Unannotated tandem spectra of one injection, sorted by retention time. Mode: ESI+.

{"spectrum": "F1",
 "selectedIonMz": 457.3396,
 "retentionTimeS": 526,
 "mz": [115.035, 149.093, 165.090, 199.071, 206.128, 255.213, 295.189, 296.195, 313.207, 321.152, 321.273, 400.254, 455.243, 455.332],
 "intensity": [38, 11, 50, 7, 5, 6, 6, 8, 6, 5, 18, 8, 6, 100]}

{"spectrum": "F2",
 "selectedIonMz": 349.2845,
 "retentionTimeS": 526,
 "mz": [109.064, 121.101, 123.079, 124.083, 135.079, 137.094, 137.128, 147.115, 149.097, 179.140, 180.145, 275.200, 293.211, 294.217],
 "intensity": [14, 7, 82, 7, 15, 9, 8, 8, 7, 43, 6, 15, 100, 22]}

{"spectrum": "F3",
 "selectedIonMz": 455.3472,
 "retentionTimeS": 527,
 "mz": [95.079, 105.072, 115.036, 117.058, 121.099, 133.100, 135.116, 137.067, 147.120, 149.097, 179.085, 189.169, 227.139, 363.284],
 "intensity": [51, 50, 100, 36, 38, 43, 37, 40, 35, 60, 36, 44, 51, 44]}

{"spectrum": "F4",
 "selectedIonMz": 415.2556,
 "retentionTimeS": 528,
 "mz": [85.022, 109.099, 137.060, 138.061, 151.072, 177.092, 179.102, 189.089, 191.110, 203.105, 213.167, 295.192, 373.231, 413.284],
 "intensity": [6, 7, 100, 6, 5, 7, 5, 10, 6, 5, 5, 6, 7, 9]}

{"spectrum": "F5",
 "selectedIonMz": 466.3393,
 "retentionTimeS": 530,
 "mz": [155.009, 165.092, 294.315, 295.319, 296.319, 312.326, 313.323, 392.300, 449.323],
 "intensity": [7, 7, 100, 22, 5, 18, 4, 5, 3]}

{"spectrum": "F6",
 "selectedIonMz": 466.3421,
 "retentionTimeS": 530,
 "mz": [155.011, 165.092, 294.316, 295.318, 312.326, 392.291],
 "intensity": [4, 7, 100, 23, 22, 5]}

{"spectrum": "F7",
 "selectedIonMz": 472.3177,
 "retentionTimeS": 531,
 "mz": [132.043, 134.060, 153.042, 160.038, 178.050, 179.054, 196.060, 197.064, 220.063, 238.072, 316.300, 372.253, 454.291],
 "intensity": [4, 7, 7, 7, 45, 4, 100, 14, 4, 4, 4, 10, 3]}

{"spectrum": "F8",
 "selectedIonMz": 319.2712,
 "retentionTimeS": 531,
 "mz": [91.054, 93.070, 95.048, 95.084, 105.070, 107.085, 109.101, 113.059, 114.062, 117.070, 131.085, 139.077, 145.100, 165.091],
 "intensity": [8, 7, 27, 5, 7, 5, 4, 100, 7, 8, 5, 5, 9, 12]}

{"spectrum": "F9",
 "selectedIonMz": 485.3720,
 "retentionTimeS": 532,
 "mz": [118.095, 149.133, 176.992, 186.070, 187.073, 191.109, 213.080, 267.211, 321.278, 322.280, 323.281, 367.170, 445.270, 483.343],
 "intensity": [4, 3, 5, 8, 9, 5, 4, 3, 100, 18, 4, 4, 6, 7]}

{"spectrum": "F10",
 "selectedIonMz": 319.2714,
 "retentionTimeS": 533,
 "mz": [91.053, 93.069, 95.048, 95.084, 105.070, 107.085, 113.059, 114.062, 119.084, 121.100, 131.085, 145.100, 147.116, 165.090],
 "intensity": [9, 9, 45, 7, 9, 7, 100, 8, 10, 6, 11, 7, 6, 10]}

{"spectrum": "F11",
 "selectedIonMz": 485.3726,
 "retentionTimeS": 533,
 "mz": [95.086, 98.977, 186.071, 187.072, 321.276, 322.279, 323.286, 333.203, 483.341],
 "intensity": [4, 4, 6, 14, 100, 26, 11, 4, 8]}

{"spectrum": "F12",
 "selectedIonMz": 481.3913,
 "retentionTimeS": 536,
 "mz": [132.079, 144.080, 145.083, 156.080, 165.091, 174.091, 186.091, 203.117, 350.309],
 "intensity": [3, 100, 12, 5, 3, 8, 4, 13, 4]}

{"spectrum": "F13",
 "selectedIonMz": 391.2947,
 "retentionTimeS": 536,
 "mz": [109.065, 137.059, 137.096, 138.061, 149.095, 163.075, 165.090, 166.094, 177.091, 178.095, 191.106, 192.111, 203.107, 205.122],
 "intensity": [6, 100, 6, 8, 7, 16, 59, 5, 64, 12, 25, 4, 3, 6]}

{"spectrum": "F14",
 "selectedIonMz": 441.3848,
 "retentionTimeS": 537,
 "mz": [95.084, 107.085, 109.101, 121.101, 133.100, 135.115, 147.116, 149.133, 161.132, 163.148, 187.147, 203.179, 215.178, 229.197],
 "intensity": [62, 62, 58, 74, 55, 59, 66, 58, 63, 70, 57, 100, 66, 72]}

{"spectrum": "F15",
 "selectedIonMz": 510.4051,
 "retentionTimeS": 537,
 "mz": [86.095, 98.985, 104.106, 105.110, 124.999, 155.009, 184.073, 185.079],
 "intensity": [4, 5, 72, 5, 18, 9, 100, 4]}

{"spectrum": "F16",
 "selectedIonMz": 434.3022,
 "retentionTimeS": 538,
 "mz": [95.084, 107.084, 108.044, 109.101, 123.115, 136.038, 137.044, 141.127, 154.049, 166.048, 199.112, 253.253, 276.157, 416.278],
 "intensity": [8, 5, 12, 8, 12, 100, 10, 19, 30, 9, 6, 8, 7, 12]}

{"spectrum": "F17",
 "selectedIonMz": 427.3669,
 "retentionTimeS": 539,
 "mz": [111.080, 137.095, 147.115, 149.133, 161.130, 165.091, 166.094, 175.147, 177.162, 189.163, 205.122, 219.176],
 "intensity": [10, 8, 4, 3, 3, 100, 13, 5, 6, 3, 12, 4]}

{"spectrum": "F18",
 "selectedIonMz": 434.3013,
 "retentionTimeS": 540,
 "mz": [95.086, 107.085, 108.044, 109.100, 123.116, 136.039, 137.042, 141.126, 154.050, 245.226, 253.254, 263.236, 276.161, 416.279],
 "intensity": [7, 4, 7, 7, 8, 100, 9, 19, 38, 5, 6, 4, 4, 7]}

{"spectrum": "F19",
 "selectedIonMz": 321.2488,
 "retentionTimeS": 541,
 "mz": [91.053, 93.069, 95.048, 105.069, 107.084, 113.058, 117.070, 121.101, 131.085, 133.100, 145.100, 147.116, 159.116, 171.115],
 "intensity": [47, 34, 41, 44, 32, 100, 32, 47, 46, 49, 56, 33, 48, 36]}

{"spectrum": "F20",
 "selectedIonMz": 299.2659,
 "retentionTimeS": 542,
 "mz": [79.053, 81.068, 91.053, 95.085, 105.070, 107.085, 109.100, 119.085, 121.100, 123.116, 133.101, 141.127, 147.116, 245.227],
 "intensity": [20, 26, 32, 100, 45, 62, 79, 41, 32, 88, 50, 54, 27, 18]}

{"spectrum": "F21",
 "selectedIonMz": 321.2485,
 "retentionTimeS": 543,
 "mz": [93.069, 95.048, 95.086, 105.071, 109.098, 113.059, 119.086, 121.098, 131.084, 133.100, 145.099, 147.115, 159.117, 175.150],
 "intensity": [61, 63, 54, 66, 35, 100, 39, 39, 73, 44, 76, 55, 57, 45]}

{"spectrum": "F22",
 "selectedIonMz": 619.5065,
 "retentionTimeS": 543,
 "mz": [321.240, 322.244],
 "intensity": [100, 20]}

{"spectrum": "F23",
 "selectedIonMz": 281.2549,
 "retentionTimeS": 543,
 "mz": [79.054, 81.069, 91.054, 93.069, 95.085, 97.102, 105.070, 107.084, 109.100, 119.084, 121.100, 123.117, 133.100, 147.114],
 "intensity": [17, 40, 60, 20, 100, 14, 66, 48, 77, 34, 22, 33, 29, 14]}

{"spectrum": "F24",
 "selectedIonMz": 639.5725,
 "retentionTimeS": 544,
 "mz": [121.100, 123.116, 135.116, 141.127, 161.132, 245.227, 253.253, 263.238, 281.248, 287.275, 299.259, 300.262, 323.296, 343.223],
 "intensity": [10, 9, 10, 29, 8, 21, 27, 22, 27, 9, 100, 20, 16, 12]}

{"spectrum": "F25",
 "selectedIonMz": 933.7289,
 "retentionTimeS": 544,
 "mz": [337.206, 355.216, 356.219, 373.227, 374.231, 635.457, 636.460, 637.463],
 "intensity": [4, 30, 5, 17, 3, 100, 39, 8]}

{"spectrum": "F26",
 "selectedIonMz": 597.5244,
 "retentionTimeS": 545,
 "mz": [109.101, 111.116, 123.117, 141.128, 142.131, 193.158, 235.243, 245.227, 253.253, 263.237, 264.240, 281.248, 299.259, 300.263],
 "intensity": [6, 5, 10, 31, 4, 5, 6, 19, 27, 18, 4, 21, 100, 18]}

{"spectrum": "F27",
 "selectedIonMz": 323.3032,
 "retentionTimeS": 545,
 "mz": [91.054, 93.069, 95.085, 105.069, 107.086, 109.101, 119.085, 121.101, 123.116, 133.101, 135.116, 147.116, 149.133, 321.242],
 "intensity": [43, 56, 100, 49, 61, 76, 35, 83, 20, 40, 53, 36, 22, 20]}

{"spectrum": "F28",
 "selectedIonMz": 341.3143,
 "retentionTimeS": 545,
 "mz": [91.053, 93.069, 95.085, 105.069, 107.084, 109.101, 119.085, 121.101, 133.100, 135.116, 147.117, 149.132, 161.132, 175.148],
 "intensity": [45, 63, 100, 48, 61, 62, 40, 96, 52, 61, 40, 26, 25, 21]}

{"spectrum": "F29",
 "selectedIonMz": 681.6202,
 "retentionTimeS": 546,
 "mz": [95.085, 109.100, 121.100, 133.101, 135.116, 147.116, 149.132, 161.132, 175.148, 205.195, 287.274, 305.284, 323.295, 324.298],
 "intensity": [26, 29, 45, 20, 43, 20, 24, 20, 22, 21, 59, 39, 100, 22]}

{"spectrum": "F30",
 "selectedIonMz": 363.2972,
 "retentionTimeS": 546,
 "mz": [93.069, 98.975, 105.070, 116.986, 160.121, 169.125, 178.131, 181.123, 190.128, 229.111, 303.202, 321.210, 322.215, 323.215],
 "intensity": [27, 33, 26, 38, 37, 33, 31, 75, 50, 34, 25, 95, 100, 26]}

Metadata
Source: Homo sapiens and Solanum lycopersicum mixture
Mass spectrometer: maXis
Serum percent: 0
Extract: 70/30 methanol/water, SPE Oasis HLB
Material: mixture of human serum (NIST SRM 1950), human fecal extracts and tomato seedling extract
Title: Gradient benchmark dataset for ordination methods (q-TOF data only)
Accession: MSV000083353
